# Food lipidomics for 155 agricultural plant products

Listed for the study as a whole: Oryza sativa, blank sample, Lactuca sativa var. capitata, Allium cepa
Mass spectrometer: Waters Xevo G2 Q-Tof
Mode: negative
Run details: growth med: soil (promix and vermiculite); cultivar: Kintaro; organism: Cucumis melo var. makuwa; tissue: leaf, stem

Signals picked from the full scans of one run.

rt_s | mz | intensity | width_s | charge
477 | 697.479 | 2.4e2 | 6 | -
478 | 136.052 | 2.8e2 | 4 | -
478 | 199.804 | 5.2e2 | 3 | -
478 | 322.713 | 2.8e2 | 2 | -
478 | 123.059 | 2.0e2 | 1 | -
478 | 819.509 | 5.5e2 | 2 | -
479 | 834.571 | 3.3e2 | 4 | -
479 | 755.425 | 2.2e2 | 5 | 1
479 | 300.210 | 2.0e2 | 1 | -
479 | 951.503 | 2.3e2 | 2 | -
479 | 692.445 | 3.2e2 | 2 | -
480 | 672.469 | 4.8e2 | 3 | 1
480 | 971.790 | 4.1e2 | 3 | -
480 | 694.446 | 3.1e2 | 3 | -
480 | 319.226 | 2.1e2 | 2 | -
480 | 698.486 | 2.7e2 | 2 | -
480 | 146.966 | 2.0e2 | 2 | -
481 | 101.932 | 2.0e2 | 6 | -
481 | 952.524 | 2.6e2 | 3 | -
481 | 130.041 | 2.1e2 | 2 | -
481 | 322.713 | 3.8e2 | 2 | -
481 | 320.715 | 2.4e2 | 3 | -
482 | 697.465 | 2.6e2 | 2 | -
482 | 299.199 | 7.4e2 | 2 | -
482 | 697.492 | 2.9e2 | 2 | -
482 | 293.176 | 2.7e2 | 3 | -
482 | 216.886 | 2.2e2 | 2 | -
482 | 134.036 | 2.3e2 | 3 | -
483 | 221.844 | 3.9e2 | 1 | -
483 | 219.842 | 2.7e2 | 2 | -
483 | 124.051 | 2.9e2 | 2 | -
483 | 123.056 | 4.1e2 | 1 | -
483 | 148.051 | 2.4e2 | 2 | -
484 | 756.443 | 2.9e2 | 2 | -
484 | 159.975 | 2.8e2 | 2 | -
484 | 121.042 | 2.7e2 | 1 | -
484 | 255.820 | 2.2e2 | 1 | -
484 | 754.439 | 4.0e2 | 4 | -
484 | 160.843 | 3.3e2 | 2 | -
484 | 792.393 | 2.1e2 | 2 | -
485 | 732.443 | 3.5e2 | 7 | -
485 | 142.883 | 2.8e2 | 3 | -
485 | 123.053 | 4.1e2 | 2 | -
485 | 107.023 | 2.4e2 | 2 | -
485 | 299.201 | 5.4e2 | 4 | -
485 | 698.494 | 2.3e2 | 2 | -
485 | 146.969 | 2.5e2 | 2 | -
486 | 938.537 | 6.4e2 | 1 | -
486 | 101.935 | 2.4e2 | 2 | -
486 | 322.717 | 4.3e2 | 4 | -
486 | 146.965 | 2.6e2 | 4 | -
487 | 121.039 | 3.0e2 | 2 | -
487 | 485.284 | 2.0e2 | 2 | -
487 | 219.845 | 3.6e2 | 4 | -
487 | 951.503 | 5.4e2 | 2 | -
487 | 748.614 | 3.0e2 | 2 | -
487 | 756.451 | 2.6e2 | 1 | -
488 | 937.536 | 6.0e2 | 8 | -
488 | 159.978 | 3.4e2 | 2 | -
488 | 733.448 | 2.1e2 | 3 | 1
488 | 137.033 | 2.2e2 | 3 | -
488 | 245.895 | 1.9e2 | 1 | -
488 | 180.842 | 7.4e2 | 2 | -
488 | 938.532 | 3.8e2 | 3 | 1
489 | 299.204 | 4.3e2 | 3 | -
489 | 732.446 | 2.8e2 | 2 | -
489 | 197.809 | 7.2e2 | 12 | -
490 | 699.502 | 2.8e2 | 3 | -
490 | 106.044 | 2.7e2 | 2 | -
490 | 692.450 | 4.7e2 | 1 | -
490 | 219.843 | 3.6e2 | 2 | -
490 | 939.548 | 4.0e2 | 3 | -
490 | 754.445 | 3.7e2 | 2 | 1
490 | 134.033 | 2.0e2 | 1 | -
491 | 951.513 | 4.8e2 | 2 | -
491 | 695.470 | 4.4e2 | 6 | -
491 | 124.056 | 2.2e2 | 3 | -
491 | 320.713 | 4.4e2 | 2 | -
491 | 221.844 | 2.2e2 | 4 | -
491 | 107.028 | 1.9e2 | 6 | -
491 | 243.900 | 2.8e2 | 2 | -
491 | 255.822 | 2.4e2 | 3 | -
492 | 692.428 | 3.7e2 | 2 | -
492 | 137.009 | 2.8e2 | 4 | -
492 | 694.451 | 2.3e2 | 7 | -
492 | 697.485 | 3.8e2 | 3 | -
493 | 144.878 | 4.0e2 | 2 | -
493 | 257.817 | 2.8e2 | 3 | -
493 | 734.434 | 2.5e2 | 2 | -
493 | 691.435 | 7.2e2 | 27 | -
493 | 197.806 | 6.4e2 | 4 | -
493 | 693.455 | 5.7e2 | 2 | -
493 | 146.966 | 4.4e2 | 2 | -
493 | 754.420 | 2.6e2 | 4 | -
493 | 124.053 | 4.0e2 | 3 | -
493 | 756.440 | 2.8e2 | 4 | -
494 | 695.460 | 7.7e2 | 3 | -
494 | 727.412 | 2.2e2 | 2 | -
494 | 106.040 | 2.9e2 | 4 | -
494 | 123.056 | 2.9e2 | 3 | -
